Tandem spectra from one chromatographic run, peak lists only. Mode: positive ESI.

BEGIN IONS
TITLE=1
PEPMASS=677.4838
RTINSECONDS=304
677.481 100
675.894 2
675.686 2
675.493 5
675.351 3
674.706 2
674.452 2
671.331 3
661.470 2
651.343 2
641.225 2
617.402 2
612.774 1
612.307 1
568.878 1
459.287 1
447.289 2
438.316 2
423.312 2
393.348 2
367.144 2
366.144 4
365.135 30
364.222 2
356.281 2
354.780 2
351.247 1
338.103 2
337.108 16
333.218 2
317.022 1
235.120 1
233.073 1
207.051 2
146.022 1
126.088 2
END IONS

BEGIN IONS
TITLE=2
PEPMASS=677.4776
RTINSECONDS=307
677.479 100
675.413 1
675.313 3
675.021 1
674.481 1
674.417 1
660.875 1
643.324 1
637.022 1
616.434 1
598.615 2
597.315 1
589.247 1
539.257 1
519.318 2
493.972 2
488.590 1
461.268 2
455.284 1
437.268 1
381.092 1
368.328 1
367.143 1
366.141 7
365.138 20
356.992 1
345.806 1
338.111 5
337.110 8
329.308 1
319.904 2
243.132 2
233.071 2
223.146 2
165.095 2
161.059 2
END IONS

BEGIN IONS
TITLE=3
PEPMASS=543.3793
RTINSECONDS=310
541.419 12
541.386 9
541.339 11
540.448 24
524.427 29
523.419 22
505.337 10
505.025 8
503.361 10
447.296 15
435.355 9
429.287 11
429.263 8
424.367 11
389.251 28
371.249 12
327.200 8
313.194 9
291.211 19
289.144 10
255.154 15
249.922 10
241.249 11
233.179 39
215.149 26
186.124 100
179.108 10
178.116 8
177.111 10
175.129 24
157.099 19
132.985 8
117.088 17
99.067 10
93.062 10
END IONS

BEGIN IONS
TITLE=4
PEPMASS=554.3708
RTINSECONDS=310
554.373 100
552.646 2
552.411 2
552.325 2
552.278 3
551.971 3
551.846 4
551.631 9
551.335 2
551.264 3
542.322 3
537.256 3
523.841 2
523.327 2
511.330 2
506.515 2
493.378 1
455.364 2
412.789 2
397.278 2
371.228 2
353.215 2
274.146 2
264.266 1
244.164 2
210.950 2
184.071 1
117.061 2
END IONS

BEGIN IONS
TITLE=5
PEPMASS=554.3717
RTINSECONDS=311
554.372 100
552.660 2
552.325 4
551.985 5
551.637 7
551.386 3
551.264 2
550.629 4
537.329 2
495.345 2
491.373 2
469.150 2
465.571 3
411.125 2
389.268 3
375.880 2
341.172 2
331.227 2
317.289 3
283.148 2
269.129 2
264.270 2
261.125 2
253.151 2
252.191 2
251.073 2
245.127 2
210.887 2
157.101 4
117.954 2
102.000 4
END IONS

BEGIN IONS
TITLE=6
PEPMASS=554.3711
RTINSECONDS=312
554.371 100
552.858 3
552.634 6
552.297 9
551.685 8
551.633 19
551.377 5
551.320 4
545.367 5
517.322 7
494.207 6
487.299 3
447.297 3
385.232 4
369.294 4
311.260 6
298.309 4
267.195 5
244.164 4
198.038 4
186.119 7
173.113 4
END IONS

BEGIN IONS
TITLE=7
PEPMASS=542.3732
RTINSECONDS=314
540.443 41
539.092 33
524.439 39
523.904 43
511.304 38
511.246 59
501.352 26
486.103 28
481.829 51
477.985 26
437.114 30
427.271 34
401.295 34
387.224 44
369.304 30
369.241 28
368.188 28
359.181 33
327.200 85
318.246 46
311.232 56
297.043 33
290.211 49
206.132 46
191.120 49
189.074 26
185.114 100
183.069 66
177.109 48
173.110 80
141.159 39
117.959 36
117.087 69
115.070 56
113.090 28
81.023 34
END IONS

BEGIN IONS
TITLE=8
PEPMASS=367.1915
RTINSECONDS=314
367.187 19
365.136 100
344.690 6
233.147 5
142.939 9
END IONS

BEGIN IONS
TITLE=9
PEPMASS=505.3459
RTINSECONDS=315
505.348 100
503.379 11
503.335 13
502.375 58
459.191 5
458.196 5
453.232 5
439.140 8
438.161 5
430.858 6
428.979 6
424.194 8
417.157 7
381.136 6
366.969 6
294.204 5
271.281 8
263.067 6
232.898 7
231.938 8
209.111 9
199.065 7
191.154 6
191.029 7
184.912 7
178.106 9
176.145 7
171.062 8
111.110 5
99.035 5
81.028 9
END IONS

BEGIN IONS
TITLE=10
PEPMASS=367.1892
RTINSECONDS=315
367.192 17
365.136 100
END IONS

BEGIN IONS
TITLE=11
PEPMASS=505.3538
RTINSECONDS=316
503.385 53
503.355 31
503.312 46
503.253 19
502.382 100
501.379 29
485.368 29
460.283 33
445.192 28
427.343 23
312.235 25
311.125 30
279.233 27
155.009 22
END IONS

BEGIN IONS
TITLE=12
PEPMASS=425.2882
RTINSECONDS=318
425.289 100
423.250 2
423.024 3
411.065 2
410.203 2
394.147 2
377.227 2
367.183 4
315.255 3
301.149 5
293.895 2
293.349 2
293.116 2
274.934 2
213.044 2
209.127 2
195.113 3
174.144 3
171.003 3
157.025 2
154.986 2
152.146 2
137.131 3
END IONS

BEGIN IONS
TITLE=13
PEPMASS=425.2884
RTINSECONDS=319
425.287 100
423.340 4
406.345 6
405.284 6
395.225 4
383.162 4
379.781 5
367.186 5
366.139 4
353.127 5
349.171 5
343.308 5
315.123 6
237.061 11
191.105 6
165.094 5
121.097 7
80.939 12
END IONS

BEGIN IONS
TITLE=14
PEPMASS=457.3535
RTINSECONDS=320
457.352 100
455.344 8
455.307 10
454.939 4
440.381 4
437.337 10
433.963 4
432.987 5
422.369 4
414.190 4
413.378 5
399.198 5
345.237 5
317.829 5
304.269 4
281.060 4
237.144 4
END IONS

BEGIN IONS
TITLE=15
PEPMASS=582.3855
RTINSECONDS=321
582.385 100
580.665 9
580.617 9
580.451 7
580.410 5
579.282 9
563.444 4
550.372 5
548.402 5
546.695 7
538.821 8
523.263 10
520.813 4
485.317 10
475.807 6
449.200 5
427.286 7
413.307 5
407.902 5
403.368 5
389.201 5
351.206 4
350.170 5
341.308 4
319.050 4
301.185 8
225.088 5
223.093 5
216.990 4
208.114 5
207.110 6
185.115 7
180.985 6
143.009 7
101.092 9
99.036 5
END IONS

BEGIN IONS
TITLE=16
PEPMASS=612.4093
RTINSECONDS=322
612.414 100
610.681 9
610.574 8
609.397 6
609.329 5
609.271 7
609.010 6
571.146 5
569.232 5
568.661 5
563.544 5
555.198 5
551.601 6
447.377 7
430.369 5
412.355 6
411.359 5
395.353 5
393.355 7
359.137 4
338.103 5
337.239 7
331.225 5
321.181 6
283.264 12
257.191 6
233.176 5
225.115 5
223.053 6
217.104 6
215.146 8
175.131 7
173.135 6
155.071 5
149.050 5
99.080 6
END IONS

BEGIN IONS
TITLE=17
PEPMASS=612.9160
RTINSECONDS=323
612.915 100
611.412 9
611.363 5
610.895 3
610.577 8
610.316 4
605.590 4
590.190 4
572.978 4
552.312 6
510.951 5
505.348 4
471.167 4
431.390 4
430.382 5
420.975 4
411.358 4
395.230 4
393.256 4
348.198 3
338.104 4
295.232 5
267.155 5
265.129 5
253.886 3
248.876 3
241.194 4
203.139 3
197.060 5
186.122 9
183.207 3
174.056 4
160.980 4
117.088 11
87.038 3
81.025 4
END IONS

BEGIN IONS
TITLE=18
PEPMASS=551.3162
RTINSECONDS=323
551.319 100
549.463 4
549.414 5
549.288 10
548.795 5
548.359 5
547.385 6
547.275 6
542.370 6
535.377 4
510.857 4
493.254 8
491.293 5
489.258 5
477.210 5
452.200 4
450.328 4
449.246 5
382.743 4
365.140 5
337.154 5
325.130 5
300.121 5
298.338 4
253.147 4
231.112 8
214.074 4
176.096 5
169.036 5
161.982 6
END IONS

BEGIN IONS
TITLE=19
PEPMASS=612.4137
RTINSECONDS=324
612.413 100
610.568 6
610.328 3
609.339 3
591.466 2
575.121 2
573.200 1
565.103 2
558.024 1
554.155 2
539.243 1
532.989 1
515.261 1
481.324 1
447.300 2
430.374 1
417.234 2
412.347 1
411.368 2
408.209 1
360.747 2
352.823 1
345.157 2
341.009 2
337.102 1
331.240 2
304.088 1
284.272 2
283.258 2
265.116 1
255.204 2
244.170 3
81.023 2
END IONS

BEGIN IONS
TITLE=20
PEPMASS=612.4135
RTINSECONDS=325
612.415 100
610.560 2
610.501 1
610.435 3
610.255 2
610.187 2
609.481 2
605.740 1
604.567 1
590.358 2
563.404 1
546.361 1
541.182 1
529.896 2
503.326 1
494.006 1
488.330 1
468.829 1
447.381 1
447.295 2
441.326 2
393.220 1
392.251 2
355.070 1
349.192 1
311.224 1
273.183 2
255.161 2
233.174 2
221.117 2
217.120 2
215.140 2
206.081 1
153.985 1
END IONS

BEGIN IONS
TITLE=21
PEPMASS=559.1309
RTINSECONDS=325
559.130 100
557.428 3
557.380 2
557.341 2
557.260 3
556.397 4
549.834 3
540.984 2
516.955 2
504.326 3
493.323 3
450.958 2
374.097 3
371.102 4
359.199 5
357.077 7
356.081 3
356.052 2
342.119 2
321.236 2
319.221 2
310.815 2
300.241 2
299.067 7
287.003 2
285.008 2
280.120 4
266.892 3
255.162 2
225.054 5
223.060 5
195.088 2
193.085 3
114.089 3
108.078 4
81.028 3
END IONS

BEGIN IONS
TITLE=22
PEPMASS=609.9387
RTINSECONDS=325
608.424 75
608.367 67
607.654 46
593.922 42
572.769 40
571.760 44
562.398 38
487.377 50
483.375 48
475.282 62
448.291 37
433.293 44
394.083 50
368.011 58
361.379 50
348.250 58
337.106 52
336.328 52
331.210 42
320.023 56
313.201 48
291.221 46
283.263 50
273.184 42
233.173 48
215.150 100
214.136 92
206.129 50
177.116 48
117.080 35
99.075 37
END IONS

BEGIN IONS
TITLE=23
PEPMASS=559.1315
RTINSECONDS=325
559.132 100
557.516 1
557.400 3
552.535 1
551.458 1
544.301 1
512.966 1
503.306 1
473.226 1
392.258 1
374.108 3
373.185 1
373.093 5
372.099 2
371.095 2
361.022 1
359.067 3
358.080 3
357.068 2
343.012 1
334.254 2
321.826 1
301.057 1
300.247 1
300.062 2
297.082 2
287.185 1
273.181 2
262.101 1
226.054 1
225.059 3
225.045 2
223.070 3
207.030 1
167.107 1
117.090 2
END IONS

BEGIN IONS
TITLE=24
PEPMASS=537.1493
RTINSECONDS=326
535.321 18
535.271 14
534.389 13
519.143 10
504.098 9
477.381 15
474.108 8
472.136 7
445.125 23
433.105 8
405.019 7
373.090 19
372.099 31
371.104 100
357.061 20
356.070 43
355.070 85
355.024 8
354.984 8
337.113 8
318.943 7
300.057 9
299.059 22
285.010 40
283.042 11
282.292 8
266.998 26
239.231 7
225.065 29
225.037 25
224.057 7
223.065 42
207.127 7
207.093 8
199.994 6
149.040 14
END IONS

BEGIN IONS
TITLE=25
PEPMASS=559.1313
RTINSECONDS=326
559.131 100
557.389 3
557.219 3
553.365 3
543.383 3
519.303 3
497.388 3
478.821 3
476.988 5
473.990 3
467.025 3
415.242 3
374.099 3
374.068 4
373.081 3
357.060 6
341.193 4
337.119 8
334.931 3
333.194 3
327.222 4
327.133 3
326.985 3
306.694 4
303.017 3
300.099 4
299.057 4
268.995 3
267.151 4
209.122 4
207.135 4
203.120 4
173.075 4
165.092 3
123.041 3
101.088 5
END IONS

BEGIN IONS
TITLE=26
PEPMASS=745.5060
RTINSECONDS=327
745.507 100
743.757 5
743.557 3
743.508 6
742.190 3
741.889 3
724.621 3
719.203 3
711.141 3
682.036 3
679.954 3
640.416 3
620.947 3
481.325 3
479.202 4
466.786 4
409.347 4
386.304 3
383.247 4
351.280 3
315.234 4
314.280 3
243.115 3
143.104 5
END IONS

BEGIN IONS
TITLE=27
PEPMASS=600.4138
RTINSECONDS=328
597.385 77
581.455 22
561.309 21
553.098 27
548.689 20
539.419 19
526.270 25
503.322 20
489.239 20
476.330 22
459.283 20
447.310 20
425.283 22
389.241 20
387.228 30
386.836 19
361.128 27
334.936 20
313.166 27
306.164 21
273.191 26
247.159 22
244.159 26
243.150 25
233.179 43
215.149 27
214.143 21
185.115 63
175.129 31
157.118 37
150.060 35
117.086 70
115.144 23
115.114 23
115.070 100
99.075 28
END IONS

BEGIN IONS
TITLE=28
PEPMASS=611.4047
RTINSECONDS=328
611.400 100
609.440 6
608.431 6
608.362 9
608.287 4
593.690 7
583.874 5
575.907 5
575.300 5
560.039 5
551.324 5
505.296 5
490.955 5
488.667 5
459.277 9
445.005 5
425.216 5
420.873 7
389.247 8
357.187 7
345.250 5
338.112 7
323.160 5
309.288 5
309.262 6
295.114 7
283.258 10
220.103 5
217.029 6
215.156 9
186.123 5
185.890 6
159.001 5
117.093 7
115.070 8
83.079 4
END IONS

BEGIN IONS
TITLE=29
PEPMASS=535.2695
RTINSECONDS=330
535.267 100
533.369 3
532.862 3
532.369 5
508.268 3
508.242 3
507.283 4
498.387 4
497.274 6
495.362 4
489.971 3
477.298 3
476.371 3
476.289 3
475.299 23
474.306 2
446.467 4
441.836 3
435.346 3
435.271 3
421.072 3
420.242 6
419.228 7
394.992 2
368.283 3
366.004 3
363.183 9
337.104 3
335.223 3
307.110 6
282.256 3
246.138 3
223.083 3
175.133 3
160.005 2
85.096 3
END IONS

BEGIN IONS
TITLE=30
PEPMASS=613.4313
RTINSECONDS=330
613.431 100
611.897 22
611.403 34
611.337 3
610.916 6
610.461 3
610.390 4
595.328 4
595.225 3
590.312 3
582.160 3
579.346 4
575.471 3
563.857 4
548.122 3
516.183 3
516.098 4
515.175 8
509.307 4
477.304 5
460.661 4
431.245 4
427.166 3
416.255 3
394.867 3
312.307 3
310.276 3
301.096 3
298.943 3
284.270 8
253.110 3
180.032 4
177.101 4
175.035 4
165.008 3
END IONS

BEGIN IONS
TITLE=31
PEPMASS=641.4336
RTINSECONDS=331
641.434 100
639.892 2
639.454 2
638.967 2
638.621 2
638.412 2
637.745 2
621.734 2
606.030 2
599.161 2
598.220 3
555.264 2
548.876 1
544.688 2
525.852 1
446.225 2
434.834 1
430.997 2
418.969 2
391.311 2
389.754 2
388.962 2
337.100 5
328.187 2
325.165 2
313.198 2
273.193 2
261.054 2
254.960 2
244.161 2
233.172 2
215.143 3
181.085 2
175.131 2
166.105 2
117.084 2
END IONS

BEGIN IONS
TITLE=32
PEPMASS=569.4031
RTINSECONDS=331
569.400 100
567.616 5
566.619 8
566.565 8
566.082 5
565.904 5
530.721 10
469.366 5
468.800 5
348.792 6
337.108 10
336.777 5
323.202 6
319.986 9
311.325 6
307.879 8
300.311 5
279.844 6
269.992 9
241.966 5
238.955 7
228.998 6
210.076 9
181.079 7
146.101 6
END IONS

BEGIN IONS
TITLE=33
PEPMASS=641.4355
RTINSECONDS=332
641.434 100
639.459 4
639.408 2
638.963 3
631.437 2
630.969 1
576.678 2
561.343 2
554.369 1
545.874 1
509.135 1
503.225 2
489.176 1
482.716 1
469.982 2
459.275 1
453.367 2
438.787 2
425.185 2
378.730 1
331.729 2
280.113 1
273.190 3
263.042 1
254.961 1
244.165 3
233.177 2
215.147 2
206.149 2
118.086 2
117.085 4
87.037 1
END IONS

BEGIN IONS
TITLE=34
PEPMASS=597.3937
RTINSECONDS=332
597.387 100
595.561 5
595.390 8
595.317 5
594.320 7
593.442 7
536.017 5
530.094 8
421.753 5
413.265 6
411.358 6
383.132 7
379.222 7
377.221 5
360.876 6
349.111 5
347.251 9
344.979 4
337.104 5
329.081 6
317.127 5
302.177 9
293.215 4
269.089 4
268.101 6
245.038 7
243.800 7
241.186 5
229.137 6
215.162 7
188.988 7
185.113 9
184.885 6
171.065 5
89.057 8
80.940 5
END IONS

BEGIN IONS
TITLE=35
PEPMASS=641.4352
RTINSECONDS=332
641.435 100
639.617 1
639.427 1
639.368 2
638.959 2
638.420 1
630.971 1
630.449 1
544.259 1
506.264 2
505.520 2
503.307 1
468.356 1
392.329 2
337.110 2
331.206 1
325.186 1
313.185 2
306.841 1
273.697 2
273.186 4
244.164 2
215.153 2
186.123 4
181.116 1
181.087 1
175.123 2
115.071 1
END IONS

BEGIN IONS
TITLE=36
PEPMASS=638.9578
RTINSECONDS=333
637.433 55
636.603 40
630.921 31
630.452 29
618.524 35
615.034 33
598.032 33
576.995 29
545.642 28
525.349 29
506.363 32
505.338 52
485.191 28
447.272 29
437.009 31
390.250 35
360.237 47
337.106 88
331.204 33
326.295 32
325.197 37
315.139 35
309.204 35
302.710 41
284.273 35
244.164 51
235.966 29
234.171 80
215.143 61
186.121 100
177.996 29
176.130 31
170.986 29
157.120 69
117.086 65
END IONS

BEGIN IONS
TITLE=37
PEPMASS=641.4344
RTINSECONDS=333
641.435 100
639.899 1
639.456 3
639.403 2
639.287 1
638.500 1
620.346 1
615.809 1
613.404 1
596.263 1
589.733 2
563.392 1
529.326 1
505.316 1
467.357 1
371.247 2
326.741 1
325.205 3
325.130 1
324.198 1
323.146 1
302.212 1
291.225 1
274.993 1
267.172 1
233.174 2
215.144 2
214.136 1
186.124 1
175.127 1
157.100 1
156.993 1
117.087 1
116.077 1
END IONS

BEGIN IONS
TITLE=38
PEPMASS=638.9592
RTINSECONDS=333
637.356 51
636.599 90
636.482 34
636.392 100
635.900 32
630.442 36
621.414 36
611.130 69
604.408 34
603.403 41
520.997 51
467.324 31
441.235 34
367.283 42
367.245 47
337.093 37
310.284 36
269.159 36
269.094 47
251.179 39
244.162 54
233.171 31
233.069 36
229.212 31
227.234 32
186.125 80
133.082 51
117.084 83
80.942 37
END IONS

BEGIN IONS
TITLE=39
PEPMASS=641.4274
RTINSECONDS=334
641.435 100
639.605 2
639.451 2
639.374 3
638.627 2
637.973 2
636.617 2
630.931 1
630.450 1
617.746 2
590.371 1
582.452 2
541.424 2
487.311 1
475.194 2
459.221 2
447.328 1
437.195 2
389.263 2
360.752 3
338.101 1
337.102 3
331.233 3
256.166 2
239.124 2
233.168 3
224.171 2
184.983 1
175.129 2
152.103 2
117.075 2
115.070 2
100.079 2
77.054 2
END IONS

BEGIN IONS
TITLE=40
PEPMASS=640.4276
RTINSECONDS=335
640.423 100
638.879 5
638.457 5
638.218 6
637.506 11
637.356 5
630.441 6
626.406 6
615.889 5
572.345 5
571.885 5
567.941 4
562.361 4
520.686 5
512.287 5
505.321 5
492.270 4
477.195 4
469.361 5
391.815 6
391.303 5
388.967 6
341.230 5
337.095 5
331.218 4
321.327 9
313.193 4
309.268 4
283.263 11
274.064 4
247.833 8
235.161 8
156.985 5
142.168 8
117.087 11
99.074 5
END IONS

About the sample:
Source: Homo sapiens
Mass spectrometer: maXis
This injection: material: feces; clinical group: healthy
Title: DrugMetabolism
